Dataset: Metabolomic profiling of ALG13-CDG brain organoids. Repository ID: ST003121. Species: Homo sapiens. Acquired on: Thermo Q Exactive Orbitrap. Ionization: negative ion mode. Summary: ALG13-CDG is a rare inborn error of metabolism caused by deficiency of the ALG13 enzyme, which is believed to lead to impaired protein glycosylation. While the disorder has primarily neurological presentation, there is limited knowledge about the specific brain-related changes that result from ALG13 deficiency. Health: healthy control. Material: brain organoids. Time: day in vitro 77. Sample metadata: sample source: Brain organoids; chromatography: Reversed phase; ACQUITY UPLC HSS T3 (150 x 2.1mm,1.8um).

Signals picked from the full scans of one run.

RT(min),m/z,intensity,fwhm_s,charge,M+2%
31.06,339.301,2.5e6,11,1,-
31.07,393.293,5.4e5,20,1,-
31.08,394.344,8.0e5,8,1,-
31.09,378.337,8.5e6,10,1,3
31.09,355.296,4.3e6,11,1,-
31.09,424.343,1.5e6,12,1,-
31.09,323.153,1.1e6,39,-,-
31.09,443.349,6.6e5,61,-,-
31.09,384.173,4.8e5,38,-,-
31.09,385.171,4.7e5,43,-,-
31.10,415.354,1.4e6,12,1,-
31.10,454.365,6.6e5,12,1,-
31.10,416.311,4.8e5,14,1,-
31.10,406.344,4.4e5,14,-,-
31.10,384.178,4.3e5,34,-,-
31.11,89.024,3.0e6,2,-,-
31.11,75.009,2.4e6,2,-,-
31.11,481.401,1.1e6,9,1,-
31.12,223.083,4.2e5,54,-,-
31.13,383.174,4.3e6,47,-,-
31.14,414.314,1.6e6,14,-,-
31.15,578.491,7.3e5,21,1,-
31.15,125.097,5.8e5,12,-,-
31.16,254.249,3.5e6,10,1,-
31.16,759.664,2.0e6,10,1,13
31.16,773.679,7.5e5,12,1,-
31.16,509.394,5.4e5,9,-,-
31.16,806.733,5.2e5,8,1,-
31.17,484.376,5.2e5,10,-,-
31.19,314.270,8.4e5,11,-,-
31.20,253.217,7.7e6,11,1,-
31.21,439.318,1.5e6,13,1,-
31.22,110.976,1.1e6,207,-,-
31.23,455.422,4.5e5,24,-,-
31.24,411.323,8.0e5,15,-,-
31.25,454.354,7.3e5,14,1,-
31.26,542.454,4.6e5,34,1,-
31.28,447.344,8.6e5,12,-,-
31.29,269.260,6.0e5,15,-,-
31.30,556.386,2.1e6,13,1,-
31.30,472.376,4.1e5,28,-,-
31.30,445.320,4.1e5,13,-,-
31.31,130.944,1.1e7,10,-,-
31.31,395.364,1.6e6,17,-,-
31.31,431.341,1.2e6,8,1,36
31.31,332.259,5.2e5,7,-,-
31.32,455.385,1.0e7,12,1,4
31.32,341.280,7.7e5,11,1,-
31.32,460.318,5.2e5,11,-,-
31.33,556.434,7.8e5,15,1,-
31.33,220.207,6.5e5,13,1,-
31.33,341.269,5.7e5,13,-,-
31.34,396.367,4.1e5,16,-,-
31.35,238.218,7.4e5,15,-,-
31.36,532.389,7.0e5,13,1,30
31.36,387.322,6.5e6,14,1,-
31.36,267.244,1.9e6,19,1,-
31.36,327.301,7.7e5,13,1,-
31.37,346.286,1.0e6,51,-,-
31.37,433.320,7.8e5,21,-,-
31.37,363.277,5.4e5,14,-,-
31.37,393.293,4.6e5,36,-,-
31.42,170.119,2.8e6,16,1,-
31.43,475.354,4.4e5,13,-,-
31.44,393.348,3.1e6,19,1,-
31.44,196.171,6.6e5,17,-,-
31.44,327.273,4.4e5,21,-,-
31.45,467.349,1.0e6,51,-,-
31.46,462.334,7.6e6,10,1,4
31.46,448.318,4.3e5,12,-,-
31.47,130.944,8.9e6,3,-,-
31.47,402.312,4.7e6,10,1,3
31.47,241.217,3.7e6,13,1,-
31.47,407.328,1.1e6,21,1,-
31.47,469.438,6.1e5,8,1,-
31.48,326.269,2.1e6,21,-,-
31.48,438.289,6.8e5,10,1,29
31.49,369.275,1.7e6,10,1,-
31.49,518.370,5.6e5,13,1,-
31.50,386.291,1.3e6,17,-,-
31.50,425.338,1.0e6,16,1,-
31.51,498.355,5.2e5,10,1,-
31.54,337.285,2.7e6,20,1,-
31.56,457.365,2.7e6,45,1,-
31.57,335.270,3.0e6,12,1,-
31.58,130.944,8.8e6,9,-,-
31.58,409.343,7.2e5,17,1,-
31.58,510.428,4.4e5,19,1,-
31.59,469.365,2.3e6,13,1,-
31.59,283.239,1.3e6,13,1,-
31.59,414.333,1.2e6,10,1,-
31.59,354.312,6.9e5,9,1,-
31.60,481.401,1.4e6,10,1,-
31.63,279.232,1.2e7,12,1,2
31.63,484.376,6.6e5,12,1,-
31.63,611.508,4.9e5,11,1,-
31.65,130.944,9.5e6,8,-,-
31.69,419.319,5.4e5,241,-,-
31.69,471.381,5.1e5,18,-,-
31.70,459.380,1.0e6,15,1,-
31.72,413.290,2.1e6,10,1,-
31.79,130.944,8.4e6,4,-,-
31.79,279.244,1.2e6,15,1,-
31.79,447.344,6.3e5,13,1,-
31.83,355.296,5.0e6,11,1,-
31.83,393.294,5.5e5,31,-,-
31.83,354.264,4.9e5,13,1,-
31.85,441.370,1.3e6,15,1,-
31.85,445.320,5.1e5,10,-,-
31.86,346.286,1.2e6,33,-,-
31.87,381.348,1.5e6,13,1,-
31.88,130.944,9.4e6,3,-,-
31.88,487.375,1.2e6,14,1,-
31.88,417.325,5.5e5,8,-,-
31.89,419.283,4.8e5,235,-,-
31.89,441.333,4.7e5,14,-,-
31.90,341.280,4.8e5,10,-,-
31.91,314.270,5.2e5,10,-,-
31.92,434.328,4.8e5,16,1,-
31.93,455.422,7.2e5,17,-,-
31.93,393.294,5.1e5,7,-,-
31.94,486.391,1.1e6,12,1,-
31.94,426.370,5.3e5,12,1,-
31.95,440.349,4.9e5,14,1,-
31.98,130.944,9.5e6,8,-,-
31.98,331.267,8.8e6,209,1,2
31.98,505.375,5.6e6,201,-,-
31.98,393.348,4.0e6,11,1,-
31.98,457.401,2.6e6,18,1,-
31.98,108.996,1.7e6,297,-,-
31.98,453.370,1.7e6,13,1,-
31.98,583.353,1.1e6,207,1,-
31.98,407.301,4.5e5,247,-,-
32.01,406.308,2.8e6,247,1,-
32.01,439.318,2.3e6,10,1,-
32.01,328.285,5.2e5,10,-,-
32.02,87.009,2.2e6,8,-,-
32.02,346.286,1.2e6,10,-,-
32.03,172.966,8.2e5,346,-,-
32.03,393.293,5.5e5,6,-,-
32.03,427.354,5.1e5,17,1,-
32.04,473.360,7.7e5,14,-,-
32.05,536.444,4.7e5,11,1,-
32.06,337.322,5.1e6,11,1,3
32.06,397.343,9.4e5,13,1,-
32.07,558.420,9.5e5,255,-,-
32.08,87.045,1.6e7,2,-,-
32.08,75.009,8.9e5,9,-,-
32.08,257.239,8.6e5,3,-,-
32.10,212.070,4.1e5,31,-,-
32.11,87.009,2.4e6,23,-,-
32.11,369.240,5.2e5,125,-,-
32.11,492.381,4.7e5,21,1,-
32.12,587.508,3.5e6,10,1,7
32.12,367.243,1.4e6,173,-,-
32.12,601.524,1.1e6,12,1,-
32.12,443.385,9.2e5,42,-,-
32.12,337.235,9.2e5,10,1,-
32.12,511.474,8.1e5,6,1,-
32.12,572.436,4.7e5,199,-,-
32.13,701.593,6.2e5,13,1,-
32.13,393.294,5.1e5,12,-,-
32.13,315.253,4.6e5,11,-,-
32.15,130.944,1.0e7,6,1,-
32.15,558.402,5.9e5,14,1,-
32.17,526.459,8.8e5,12,1,-
32.18,346.286,1.1e6,7,-,-
32.19,523.376,1.9e6,20,1,6
32.19,539.371,8.2e5,20,1,-
32.20,532.386,1.1e6,16,1,-
32.20,499.331,1.0e6,16,-,-
32.20,425.338,8.0e5,19,-,-
32.21,130.944,1.1e7,5,-,-
32.23,75.009,8.7e5,9,-,-
32.23,326.269,8.3e5,12,1,-
32.26,393.294,4.4e5,10,-,-
32.34,432.385,1.1e6,16,1,-
32.34,568.507,5.2e5,8,1,-
32.36,75.009,6.8e5,4,-,-
32.36,393.294,5.3e5,5,-,-
32.37,456.389,1.2e6,20,-,-
32.37,417.333,8.6e5,13,1,-
32.39,393.293,4.8e5,8,-,-
32.40,339.301,8.6e5,48,-,-
32.42,381.259,6.0e5,145,1,-
32.43,130.944,1.0e7,8,-,-
32.43,346.286,1.2e6,10,-,-
32.43,75.009,8.1e5,5,-,-
32.45,281.248,1.0e7,13,1,1
32.45,433.357,8.7e5,16,-,-
32.45,536.444,7.2e5,9,1,-
32.45,469.438,6.7e5,11,1,-
32.46,613.524,4.1e5,10,-,-
32.46,457.401,1.1e7,16,1,4
32.46,299.270,9.9e5,15,1,-
32.46,325.322,7.4e5,16,1,-
32.46,473.396,5.6e5,16,1,-
32.47,469.401,2.1e6,12,1,-
32.48,401.338,1.9e6,18,1,-
32.48,531.475,6.6e5,19,1,-
32.49,341.316,1.3e6,16,1,-
32.51,75.009,1.1e6,6,-,-
32.53,438.359,4.2e6,16,1,4
32.53,378.337,1.3e6,16,1,-
32.55,455.422,1.3e6,13,1,-
32.55,534.464,1.0e6,13,1,-
32.55,98.061,5.0e5,20,-,-
32.56,130.944,9.1e6,6,-,-
32.56,346.286,1.3e6,8,1,-
32.56,123.012,9.1e5,133,-,-
32.56,393.294,5.1e5,12,-,-
32.57,353.316,5.4e6,10,1,2
32.58,415.306,1.7e6,10,1,-
32.58,454.354,8.5e5,14,1,-
32.58,329.199,6.2e5,10,1,-
32.59,463.328,1.1e6,196,-,-
32.59,394.332,7.8e5,12,1,-
32.60,269.248,1.5e6,20,1,-
32.61,130.944,9.1e6,3,-,-
32.63,506.379,1.4e6,200,-,-
32.64,393.293,5.4e5,16,-,-
32.66,492.406,9.9e5,11,1,-
32.68,405.304,1.3e7,249,-,-
32.68,130.944,8.7e6,9,-,-
32.68,537.391,5.2e6,17,1,5
32.68,553.386,2.6e6,17,1,-
32.68,513.347,1.8e6,17,1,30
32.68,487.375,9.1e5,20,1,-
32.68,609.322,4.6e5,16,1,-
32.69,346.285,1.2e6,2,-,-
32.70,539.371,5.9e5,16,1,-
32.71,455.385,4.4e6,12,-,-
32.72,395.364,5.2e6,10,1,3
32.72,431.341,1.0e6,9,1,35
32.76,698.441,4.8e5,158,-,-
32.81,75.009,1.2e6,34,-,-
32.84,424.390,8.0e5,17,1,-
32.84,393.294,4.9e5,21,-,-
32.84,212.070,4.4e5,38,-,-
32.86,130.944,9.1e6,22,1,-
32.86,335.270,1.0e6,14,-,-
32.86,697.438,9.7e5,153,-,-
32.87,457.365,6.7e5,21,1,-
32.88,115.921,1.5e7,9,-,-
32.89,466.438,5.3e5,13,1,-
32.90,469.365,6.8e5,33,1,-
32.92,115.921,1.5e7,7,-,-
32.92,346.286,1.4e6,5,-,-
32.94,816.574,7.7e5,170,-,-
32.95,705.552,7.9e5,157,-,-
32.96,346.285,1.2e6,2,-,-
32.97,115.921,1.3e7,2,-,-
33.01,112.002,1.3e6,360,-,-
33.02,115.921,1.4e7,4,-,-
33.03,526.459,1.4e6,27,1,-
33.03,279.244,9.7e5,22,1,-
33.04,393.294,5.0e5,15,-,-
33.05,115.921,1.3e7,2,-,-
33.05,469.438,1.4e6,11,1,-
33.09,115.921,1.3e7,4,-,-
33.11,471.381,7.9e5,12,1,-
33.11,411.359,5.7e5,10,1,-
33.19,210.150,5.5e6,18,-,-
33.20,393.293,4.4e5,30,-,-
33.27,528.475,3.1e6,29,-,-
33.28,468.454,1.0e6,33,-,-
33.30,210.150,5.1e6,3,-,-
33.31,429.370,1.7e6,21,1,-
33.31,529.479,1.1e6,28,-,-
33.31,514.460,4.2e5,20,1,-
33.32,369.348,5.7e5,21,-,-
33.33,75.009,9.3e5,5,-,-
33.34,210.150,5.4e6,5,-,-
33.37,492.406,9.0e5,13,1,-
33.38,346.286,1.4e6,26,-,-
33.38,75.009,9.3e5,7,-,-
33.40,446.358,4.2e5,106,-,-
33.43,452.386,3.6e6,13,1,5
33.43,556.470,4.4e5,17,1,-
33.43,819.636,4.3e5,104,-,-
33.44,392.364,2.4e6,12,1,4
33.45,130.944,8.9e6,14,1,-
33.46,345.282,7.6e6,168,-,-
33.46,210.150,5.5e6,10,-,-
33.46,445.354,1.9e6,153,-,-
33.46,123.012,1.0e6,88,-,-
33.47,817.577,4.3e5,147,-,-
33.49,509.433,5.9e5,23,1,-
33.50,173.937,4.5e5,92,-,-
33.51,346.286,1.4e6,5,-,-
33.53,75.009,8.7e5,7,-,-
33.54,213.074,4.2e5,202,-,-
33.56,141.017,5.5e6,37,-,-
33.59,393.294,4.8e5,28,-,-
33.61,346.286,1.2e6,4,-,-
33.63,396.218,1.1e6,10,1,-
33.64,346.285,1.3e6,3,-,-
33.64,351.232,4.2e5,9,1,-
33.65,210.150,5.4e6,22,-,-
33.65,152.035,5.1e5,410,-,-
33.66,672.506,4.2e5,155,-,-
33.67,87.045,1.5e7,3,-,-
33.67,570.522,4.9e5,60,-,-
33.69,564.475,6.6e5,38,1,-
33.70,283.264,1.3e7,15,1,2
33.70,130.944,8.0e6,3,-,-
33.70,75.009,9.0e5,6,-,-
33.73,346.286,1.1e6,8,-,-
33.76,212.070,4.5e5,21,-,-
33.83,408.348,7.7e5,12,1,-
33.83,453.370,5.1e5,18,-,-
33.84,214.071,2.8e6,357,-,-
33.89,130.944,8.5e6,13,-,-
33.89,75.009,9.1e5,5,-,-
33.90,87.045,1.6e7,2,-,-
33.93,75.009,8.4e5,39,-,-
33.95,210.150,4.9e6,5,-,-
33.96,542.454,5.5e5,20,-,-
33.98,141.017,9.9e6,2,-,-
34.01,130.944,8.9e6,4,-,-
34.04,346.285,6.8e5,2,-,-
34.06,141.017,1.2e7,3,-,-
34.07,210.150,4.6e6,27,-,-
34.08,595.489,5.2e5,18,-,-
34.12,594.486,1.4e6,19,-,-
34.12,554.446,6.2e5,18,-,-
34.12,212.070,4.6e5,40,-,-
34.17,578.491,5.2e6,19,1,7
34.18,650.421,5.5e5,23,-,-
34.23,87.009,2.2e6,58,-,-
34.25,87.045,1.5e7,2,-,-
34.25,145.014,7.4e5,38,-,-
34.32,308.147,7.9e5,35,-,-
34.35,236.971,9.4e5,42,-,-
34.36,234.976,2.3e6,51,-,-
34.36,96.960,1.1e6,29,-,-
34.36,96.970,9.3e5,34,-,-
34.37,130.944,1.2e7,22,-,-
34.39,242.212,4.9e5,12,-,-
34.42,134.047,6.9e5,65,-,-
34.44,155.002,1.0e6,25,-,-
34.48,176.976,4.9e5,11,-,-
34.49,316.978,6.3e5,19,-,-
34.49,240.122,6.1e5,18,1,-
34.51,130.944,1.2e7,16,-,-
34.51,112.986,8.1e5,36,-,-
34.52,116.929,6.6e6,46,-,-
34.53,185.043,1.0e6,25,-,-
34.53,169.012,9.9e5,24,-,-
34.54,127.001,1.1e7,9,-,-
34.54,113.022,5.5e6,31,1,-
34.54,181.010,4.7e6,15,1,-
34.54,169.048,4.6e6,28,1,-
34.54,99.006,1.7e6,23,-,-
34.54,204.971,9.9e5,9,-,-
34.54,218.986,9.0e5,9,-,-
34.54,166.994,7.4e5,11,-,-
34.54,195.025,7.3e5,16,-,-
34.54,221.002,6.5e5,9,-,-
34.54,178.973,5.2e5,16,-,-
34.54,286.973,4.4e5,7,-,-
34.55,251.051,1.9e6,18,1,-
34.55,246.981,1.6e6,9,-,-
34.55,157.012,7.4e5,19,-,-
34.55,275.010,6.6e5,8,-,-
34.55,171.028,5.6e5,17,-,-
34.55,232.965,4.3e5,9,-,-
34.55,267.046,4.2e5,14,-,-
34.56,141.014,7.7e5,9,-,-
34.57,116.973,6.4e5,16,-,-
34.58,235.017,1.6e6,9,-,-
34.58,249.033,7.4e5,10,-,-
34.58,288.989,6.3e5,7,-,-
34.58,155.033,5.3e5,30,-,-
34.58,291.043,4.8e5,8,-,-
34.59,209.004,3.4e6,25,1,-
34.59,277.028,3.4e6,12,1,-
34.59,303.004,2.3e6,6,1,-
34.59,248.997,1.6e6,9,1,-
34.59,317.020,1.6e6,8,1,-
34.59,443.014,7.1e5,7,-,-
34.59,328.984,5.5e5,7,-,-
34.59,361.010,4.8e5,7,-,-
34.59,373.046,4.7e5,6,-,-
34.60,385.007,8.5e5,7,-,-
34.60,403.021,8.2e5,12,-,-
34.61,127.001,1.1e7,7,-,-
34.61,263.012,7.7e6,13,1,1
34.61,330.999,2.1e6,11,1,-
34.61,583.023,7.2e5,10,1,-
34.61,501.019,6.8e5,8,1,-
34.61,471.009,5.6e5,12,-,-
34.61,276.991,4.8e5,21,-,-
34.61,345.015,7.4e6,12,1,-
34.61,291.007,5.1e6,7,-,-
34.61,485.024,1.7e6,14,1,-
34.61,333.054,1.4e6,15,1,-
34.61,359.030,1.2e6,10,1,-
34.61,413.003,9.3e5,10,-,-
34.61,415.057,8.9e5,14,-,-
